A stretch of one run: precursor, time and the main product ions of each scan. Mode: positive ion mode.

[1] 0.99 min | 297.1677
202.002 14
205.064 4
279.157 15
297.168 100

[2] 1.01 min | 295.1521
120.081 3
125.020 12
166.086 4
193.120 100
295.151 60

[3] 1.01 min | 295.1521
86.973 3
109.102 5
120.081 23
125.020 14
145.069 4
146.990 4
149.059 2
154.050 6
164.034 5
166.086 14
193.121 100
295.150 4

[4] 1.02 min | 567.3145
124.040 1
125.021 20
193.120 100
194.125 3
213.973 2
251.123 3
295.151 20
297.172 1
338.032 1

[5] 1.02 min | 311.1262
56.965 100
82.981 82
140.985 53
157.054 86
215.036 91

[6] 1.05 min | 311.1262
84.080 51
182.901 12
209.087 31
217.003 34
237.084 12
273.041 23
279.064 41
279.145 27
311.126 100

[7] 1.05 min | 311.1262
70.067 44
84.913 91
214.916 42
247.081 51
251.907 98
252.132 20
253.038 100
253.126 75

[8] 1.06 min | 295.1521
123.080 8
125.022 8
125.094 1
151.064 4
151.078 2
167.081 29
183.069 3
191.143 2
193.121 100
194.123 2
198.939 3
198.982 4
199.007 1
203.070 4
205.158 4
230.957 2
235.133 17
259.061 1
295.152 51

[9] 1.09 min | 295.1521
80.994 10
101.023 8
123.080 16
125.024 6
151.061 5
155.069 17
167.082 52
175.111 4
193.120 100
207.023 7
231.166 5
235.135 20
295.154 91

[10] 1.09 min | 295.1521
81.069 38
83.012 24
125.020 38
150.056 7
151.061 21
153.056 19
167.082 100
168.980 11
180.980 13
193.088 37
193.122 79
199.091 8
213.049 20

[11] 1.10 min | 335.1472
70.064 20
177.054 14
193.120 5
210.967 12
231.025 11
271.113 12
311.125 15
335.147 100

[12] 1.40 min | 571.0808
69.033 38
129.103 13
196.036 3
201.057 17
225.039 16
229.012 13
229.064 2
245.091 6
247.064 18
248.061 7
253.033 9
258.055 5
261.140 7
269.029 9
275.064 7
279.149 9
286.083 6
297.036 100
297.167 9
315.033 4
371.071 27
469.079 9
497.071 13

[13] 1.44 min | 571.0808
83.012 15
157.007 15
174.027 16
191.072 37
192.071 40
197.042 22
201.057 17
225.042 100
227.060 19
229.012 12
229.090 13
233.008 16
234.013 14
242.022 16
243.998 68
245.009 43
246.012 15
253.035 59
257.044 54
261.006 19
268.032 26
269.029 83
270.028 20
289.001 19
297.038 21
316.950 21
316.994 35
441.079 21

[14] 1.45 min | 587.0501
56.965 27
132.057 6
183.013 8
197.028 2
198.003 3
200.986 11
213.023 28
216.977 7
229.016 48
229.048 5
240.009 5
241.017 93
250.110 1
257.012 52
259.027 8
266.986 5
268.004 4
269.012 20
285.008 63
313.002 100
313.165 4
457.023 6
565.035 2

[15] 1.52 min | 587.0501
207.029 12
219.070 18
229.018 7
229.052 12
275.062 7
313.001 100
314.009 4
441.101 13
445.098 9
479.002 9
499.275 13
525.085 4
531.066 6
543.057 10
543.097 3
544.096 10
569.037 18
587.045 32

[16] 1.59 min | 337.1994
41.000 3
125.021 45
235.167 83
263.165 11
275.198 20
337.198 100

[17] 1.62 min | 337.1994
56.965 12
125.020 43
179.039 14
192.014 23
209.037 9
235.167 42
240.899 9
248.141 3
275.198 21
337.198 100

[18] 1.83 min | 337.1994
125.020 23
235.167 100
235.203 1
240.031 3
243.007 9
263.165 13
268.904 9
275.196 9
337.199 71

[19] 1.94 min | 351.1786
220.022 10
315.156 5
333.167 18
351.178 100

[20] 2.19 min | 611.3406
45.036 4
80.023 7
95.049 4
108.062 2
121.064 7
126.027 3
127.038 10
164.082 23
166.095 3
169.048 26
181.082 6
186.050 30
191.104 2
230.038 2
241.071 6
270.107 46
271.116 15
279.157 33
280.162 3
337.168 3
354.170 8
355.174 67
356.177 8
363.216 15
364.218 5
447.270 8
453.247 2
611.339 100

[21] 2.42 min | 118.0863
42.033 3
46.987 6
56.965 34
61.007 100
68.981 1
100.040 5
118.086 18

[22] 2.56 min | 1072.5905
547.288 100
548.291 90
549.292 6
550.298 1
1072.586 11

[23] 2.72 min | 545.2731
107.083 9
161.130 5
167.071 5
172.122 2
178.098 6
188.149 6
203.103 5
219.100 5
235.092 5
286.152 9
287.160 13
333.187 5
377.322 1
383.307 3
407.254 5
483.234 5
483.271 63
483.863 1
484.275 13
527.264 3
545.272 100

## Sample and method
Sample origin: Penicillium phoeniceum
Acquired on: 6545 Q-TOF LC/MS
Preparation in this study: Cultures grown 11 days at 25 C, extracted with methanol or diluted in acetonitrile, analysed by LC-MS on an Agilent 6545 Q-TOF.
This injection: extract: diluted in acetonitrile; time: 11 days; strain: DTO 259-B9; medium: CY90; genotype: wild type
Data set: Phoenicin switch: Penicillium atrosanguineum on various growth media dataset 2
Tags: Penicillium, phoenicin
